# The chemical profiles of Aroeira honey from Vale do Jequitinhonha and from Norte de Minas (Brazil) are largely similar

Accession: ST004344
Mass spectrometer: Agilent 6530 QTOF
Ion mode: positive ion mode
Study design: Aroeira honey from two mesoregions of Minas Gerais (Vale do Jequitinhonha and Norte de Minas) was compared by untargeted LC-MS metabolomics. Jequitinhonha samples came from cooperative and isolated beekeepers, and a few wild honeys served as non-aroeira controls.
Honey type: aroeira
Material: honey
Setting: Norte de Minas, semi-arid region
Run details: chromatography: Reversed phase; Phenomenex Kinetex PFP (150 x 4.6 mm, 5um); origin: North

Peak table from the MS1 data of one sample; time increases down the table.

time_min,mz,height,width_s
1.97,137.964,1.3e3,15
1.99,109.944,2.6e3,3
1.99,414.270,1.9e3,5
1.99,255.268,1.3e3,8
1.99,271.205,1.2e3,8
1.99,245.080,1.1e3,3
1.99,121.100,9.9e2,12
2.00,122.097,4.2e3,3
2.00,297.241,2.5e3,4
2.00,315.158,1.9e3,8
2.00,273.186,1.6e3,9
2.00,125.928,1.4e3,3
2.00,371.317,1.2e3,7
2.00,325.271,1.1e3,3
2.00,163.039,1.0e3,5
2.00,135.081,1.0e3,7
2.01,329.173,2.0e3,8
2.01,271.266,1.3e3,4
2.01,133.066,1.1e3,4
2.02,179.070,1.8e3,7
2.02,943.987,1.1e3,5
2.02,107.083,1.0e3,2
2.02,109.102,9.9e2,6
2.02,161.059,3.3e3,10
2.02,118.086,2.3e3,53
2.02,129.055,1.3e3,7
2.03,141.958,1.3e3,14
2.03,127.073,1.0e3,26
2.04,392.288,1.2e3,22
2.05,250.087,1.3e3,10
2.08,249.047,2.4e3,4
2.08,143.016,2.0e3,4
2.08,231.037,1.4e3,5
2.08,118.966,1.1e3,6
2.08,112.972,4.4e3,4
2.08,166.959,3.7e3,6
2.08,146.960,3.7e3,5
2.08,129.003,2.2e3,3
2.08,214.963,1.8e3,2
2.08,121.955,1.7e3,3
2.08,113.009,1.7e3,3
2.08,155.019,1.7e3,4
2.08,174.967,1.6e3,3
2.08,179.904,1.5e3,3
2.08,162.905,1.5e3,4
2.08,156.962,1.5e3,3
2.08,176.931,1.4e3,3
2.08,164.902,1.3e3,5
2.08,122.952,1.2e3,6
2.08,103.974,1.1e3,3
2.08,114.969,1.1e3,3
2.09,173.935,3.7e3,3
2.09,143.056,3.2e3,3
2.09,214.917,2.5e3,4
2.09,234.936,2.2e3,4
2.09,143.970,2.2e3,5
2.09,110.960,2.1e3,3
2.09,204.886,1.9e3,5
2.09,113.964,1.8e3,9
2.09,154.968,1.7e3,4
2.09,116.995,1.7e3,7
2.09,213.960,1.5e3,3
2.09,130.942,1.5e3,2
2.09,104.941,1.4e3,6
2.09,166.898,1.2e3,3
2.09,224.908,1.2e3,4
2.09,118.992,1.0e3,6
2.09,144.058,1.0e3,3
2.10,214.912,2.2e3,5
2.10,128.024,2.1e3,4
2.10,181.903,2.0e3,4
2.10,172.873,1.8e3,5
2.10,180.901,1.8e3,4
2.10,167.894,1.5e3,3
2.10,129.023,1.4e3,6
2.10,168.895,1.3e3,3
2.10,179.072,1.3e3,10
2.10,141.004,1.3e3,10
2.10,192.935,1.2e3,4
2.10,148.957,1.2e3,4
2.10,102.972,1.2e3,4
2.10,164.971,1.1e3,3
2.10,179.901,1.0e3,4
2.10,140.915,1.0e3,3
2.10,203.932,9.9e2,4
2.11,161.979,2.6e3,5
2.11,100.955,2.4e3,10
2.11,393.297,2.1e3,14
2.11,239.016,1.3e3,6
2.11,167.029,1.2e3,5
2.11,143.020,1.0e3,4
2.12,241.944,1.9e3,16
2.12,154.907,1.3e3,5
2.12,441.297,1.1e3,19
2.12,216.121,1.0e3,4
2.13,110.072,1.3e3,5
2.13,127.038,1.6e3,5
2.13,414.271,1.6e3,9
2.15,149.062,1.6e3,5
2.16,122.967,2.4e3,6
2.16,122.097,1.8e3,3
2.16,109.943,1.6e3,3
2.16,256.130,1.2e3,6
2.16,142.907,1.0e3,19
2.17,232.134,2.1e3,8
2.17,133.064,1.2e3,8
2.17,297.238,1.1e3,5
2.17,142.906,1.0e3,5
2.19,118.087,1.7e3,7
2.20,274.141,3.8e3,5
2.20,110.070,1.3e3,3
2.21,130.008,1.2e3,5
2.22,579.364,1.5e3,3
2.23,320.868,1.4e3,3
2.23,565.351,9.9e2,4
2.23,400.166,9.7e2,3
2.24,264.845,4.0e3,4
2.24,266.843,2.1e3,3
2.24,338.843,1.3e3,3
2.24,124.923,4.5e3,3
2.24,282.816,4.3e3,3
2.24,336.844,3.9e3,3
2.24,208.884,3.3e3,2
2.24,212.851,3.3e3,4
2.24,542.732,2.2e3,2
2.24,526.759,2.0e3,2
2.24,516.728,1.7e3,2
2.24,442.797,1.7e3,4
2.24,190.913,1.7e3,3
2.24,448.740,1.6e3,2
2.24,450.740,1.4e3,2
2.24,272.788,1.3e3,4
2.24,518.726,1.1e3,2
2.24,460.769,1.1e3,2
2.25,116.892,1.4e3,4
2.25,326.814,1.4e3,4
2.25,272.978,1.2e3,4
2.26,457.272,2.3e3,7
2.27,369.280,1.2e3,4
2.27,485.304,1.2e3,5
2.28,144.067,2.4e3,4
2.28,378.071,1.6e3,5
2.29,246.094,2.4e3,3
2.29,175.119,1.7e3,3
2.29,152.981,1.2e3,5
2.30,116.976,4.1e3,7
2.30,340.113,3.1e3,4
2.30,288.108,3.1e3,4
2.30,176.093,2.8e3,3
2.30,254.117,1.7e3,5
2.30,114.054,1.4e3,3
2.30,120.954,1.4e3,7
2.31,190.098,4.2e3,4
2.31,337.174,2.7e3,4
2.31,118.919,2.3e3,5
2.31,236.111,2.3e3,5
2.31,189.160,2.1e3,3
2.31,244.941,1.4e3,8
2.31,128.071,1.2e3,7
2.31,391.287,1.1e3,6
2.32,121.051,4.1e3,6
2.32,136.931,2.9e3,6
2.32,312.128,2.6e3,4
2.32,118.087,2.2e3,7
2.32,138.964,2.1e3,6
2.32,294.119,1.6e3,5
2.32,327.148,1.5e3,5
2.32,248.112,1.5e3,3
2.32,104.009,1.4e3,5
2.32,462.172,1.4e3,12
2.32,386.164,1.3e3,6
2.32,133.927,1.1e3,5
2.33,124.088,2.1e3,6
2.33,170.085,1.7e3,8
2.33,254.114,1.6e3,6
2.33,122.967,1.4e3,6
2.33,140.961,1.4e3,6
2.33,133.930,1.1e3,6
2.33,393.301,1.1e3,8
2.33,122.059,1.0e3,7
2.33,234.150,9.7e2,2
2.34,131.930,3.1e3,6
2.34,128.951,3.0e3,6
2.34,146.081,2.8e3,7
2.34,100.932,1.2e3,9
2.34,152.903,1.1e3,6
2.35,413.267,2.9e3,7
2.35,152.070,1.7e3,8
2.35,249.046,3.4e3,3
2.35,106.065,2.1e3,8
2.35,254.993,1.7e3,4
2.35,404.097,1.4e3,3
2.36,445.087,4.3e3,3
2.36,265.140,4.2e3,4
2.36,415.053,3.8e3,3
2.36,251.035,3.3e3,3
2.36,280.996,3.0e3,3
2.36,169.008,2.6e3,4
2.36,301.017,2.5e3,3
2.36,399.081,1.8e3,3
2.36,332.967,1.6e3,4
2.36,316.997,1.5e3,4
2.36,239.017,1.4e3,2
2.36,275.993,1.3e3,3
2.36,141.959,1.0e3,7
2.37,348.129,2.9e3,4
2.37,247.129,2.2e3,4
2.37,229.118,2.0e3,3
2.37,192.053,1.9e3,4
2.37,337.172,1.8e3,4
2.37,368.156,1.8e3,6
2.37,427.074,1.7e3,3
2.37,351.212,1.5e3,3
2.37,398.165,1.4e3,4
2.37,401.077,1.1e3,4
2.37,417.047,1.0e3,3
2.38,279.040,3.9e3,3
2.38,111.055,3.0e3,3
2.38,314.134,2.9e3,5
2.38,497.056,2.2e3,3
2.38,189.015,1.5e3,2
2.38,338.147,1.4e3,6
2.38,272.119,1.3e3,4
2.38,144.982,1.1e3,3
2.38,388.122,1.0e3,4
2.39,262.129,4.3e3,3
2.39,126.948,3.5e3,3
2.39,272.965,3.3e3,5
2.39,428.179,2.8e3,3
2.39,244.119,2.7e3,3
2.39,453.029,2.3e3,4
2.39,274.087,2.3e3,2
2.39,597.113,2.2e3,4
2.39,220.083,2.1e3,5
2.39,190.101,1.9e3,6
2.39,405.050,1.8e3,3
2.39,508.163,1.8e3,2
2.39,458.188,1.7e3,4
2.39,432.165,1.7e3,3
2.39,330.117,1.6e3,2
2.39,202.074,1.2e3,3
2.39,230.104,1.1e3,7
2.39,252.957,1.0e3,2
2.40,161.029,4.4e3,6
2.40,216.980,4.2e3,5
2.40,187.020,3.7e3,4
2.40,216.087,3.7e3,9
2.40,307.062,3.4e3,4
2.40,201.045,2.8e3,3
2.40,229.029,2.8e3,3
2.40,259.039,2.8e3,3
2.40,232.124,2.7e3,4
2.40,174.076,2.7e3,4
2.40,414.163,2.4e3,5
2.40,176.970,2.4e3,3
2.40,110.013,2.3e3,5
2.40,198.969,2.2e3,8
2.40,218.102,2.0e3,5
2.40,202.106,1.9e3,3
2.40,126.970,1.8e3,4
2.40,360.176,1.5e3,5
2.40,277.052,1.4e3,6
2.40,396.149,1.3e3,4
2.40,410.166,1.3e3,3
2.40,394.172,1.1e3,2
2.40,102.055,4.2e3,3
2.40,219.047,4.1e3,4
2.40,220.114,3.3e3,5
2.40,183.051,2.7e3,3
2.40,449.003,2.7e3,3
2.40,289.054,2.5e3,4
2.40,124.992,2.5e3,8
2.40,140.987,2.2e3,8
2.40,147.076,2.2e3,6
2.40,131.020,2.0e3,3
2.40,126.022,1.8e3,3
2.40,172.061,1.8e3,3
2.40,271.043,1.1e3,3
2.41,264.077,4.1e3,3
2.41,273.079,4.1e3,4
2.41,547.145,4.1e3,3
2.41,187.080,3.8e3,5
2.41,542.155,3.5e3,3
2.41,261.028,3.2e3,6
2.41,433.019,3.0e3,4
2.41,245.054,2.8e3,3
2.41,290.077,2.2e3,4
2.41,268.103,2.2e3,4
2.41,775.135,2.1e3,2
2.41,623.177,2.0e3,3
2.41,305.075,1.9e3,3
2.41,349.071,1.8e3,5
2.41,445.123,1.8e3,5
2.41,140.023,1.6e3,5
2.41,280.052,1.5e3,8
2.41,495.020,1.2e3,3
2.41,345.104,1.2e3,3
2.41,202.041,1.1e3,5
2.41,439.057,1.1e3,4
2.41,114.091,1.0e3,3
2.42,739.159,4.1e3,2
2.42,704.209,3.8e3,2
2.42,695.208,3.6e3,3
2.42,270.064,3.3e3,2
2.42,525.663,2.9e3,2
2.42,622.167,2.7e3,2
2.42,738.153,2.7e3,2
2.42,773.106,1.8e3,3
2.42,294.120,1.7e3,4
2.42,784.221,1.5e3,4
2.42,768.242,1.5e3,4
2.42,308.170,1.5e3,10
2.42,243.016,1.4e3,7
2.42,857.760,1.4e3,3
2.42,703.197,1.4e3,3
2.42,517.163,1.3e3,4
2.42,160.002,1.2e3,5
2.42,558.089,1.2e3,2
2.42,532.639,1.2e3,5
2.42,1028.311,1.1e3,2
2.43,295.115,1.5e3,5
2.43,169.023,1.1e3,3
2.44,649.218,2.6e3,7
2.44,132.066,2.6e3,4
2.44,186.076,2.4e3,10
2.44,152.025,1.9e3,6
2.45,182.997,3.3e3,7
2.45,192.049,2.3e3,5
2.45,530.167,1.2e3,5
2.45,283.069,1.2e3,7
2.45,1019.315,1.1e3,3
2.46,173.031,1.6e3,4
2.46,1010.309,1.1e3,3
2.46,284.118,1.0e3,5
2.46,263.061,4.4e3,4
2.46,687.178,4.3e3,7
2.46,266.123,4.0e3,8
2.46,311.075,3.9e3,5
2.46,505.197,3.6e3,7
2.46,208.064,2.3e3,5
2.46,102.091,1.8e3,3
2.46,152.987,1.6e3,7
2.46,101.008,1.4e3,9
2.46,651.149,1.1e3,5
2.47,146.053,4.3e3,8
2.47,515.145,4.1e3,4
2.47,256.082,3.0e3,5
2.47,274.106,2.7e3,7
2.47,255.095,2.4e3,8
2.47,307.014,2.2e3,9
2.47,238.072,1.7e3,5
2.47,344.087,1.6e3,5
2.47,630.224,1.6e3,6
2.47,444.632,1.4e3,4
2.47,767.731,1.3e3,3
2.47,694.189,1.2e3,3
2.47,170.052,1.1e3,4
2.47,507.116,1.1e3,3
2.47,178.058,9.8e2,4
2.47,126.030,9.7e2,4
2.48,119.050,3.8e3,5
2.48,282.116,3.7e3,9
2.48,146.023,3.5e3,7
2.48,155.026,3.3e3,8
2.48,101.024,2.9e3,5
2.48,307.010,2.9e3,6
2.48,677.196,2.0e3,4
2.48,365.059,1.9e3,6
2.48,131.049,1.8e3,5
2.48,434.620,1.8e3,3
2.48,345.102,1.7e3,4
2.48,157.050,1.5e3,6
2.48,261.098,1.2e3,7
2.48,273.583,1.2e3,4
2.48,436.134,1.2e3,4
2.48,631.220,1.1e3,4
2.48,775.239,9.8e2,2
2.49,147.045,4.3e3,5
2.49,195.065,3.7e3,5
2.49,121.065,3.6e3,4
2.49,353.594,3.2e3,7
2.49,137.022,3.2e3,5
2.49,361.081,2.9e3,5
2.49,141.055,2.5e3,5
2.49,613.196,2.4e3,5
2.49,565.176,2.3e3,4
2.49,114.056,2.1e3,16
2.49,175.039,2.0e3,7
2.49,103.040,2.0e3,8
2.49,113.070,1.9e3,5
2.49,217.049,1.8e3,6
2.49,151.074,1.6e3,4
2.49,919.292,1.6e3,5
2.49,1063.332,1.6e3,5
2.49,379.033,1.6e3,11
2.49,159.077,1.5e3,7
2.49,902.286,1.3e3,5
2.49,197.045,1.2e3,5
2.49,191.069,1.1e3,4
2.49,105.070,1.0e3,5
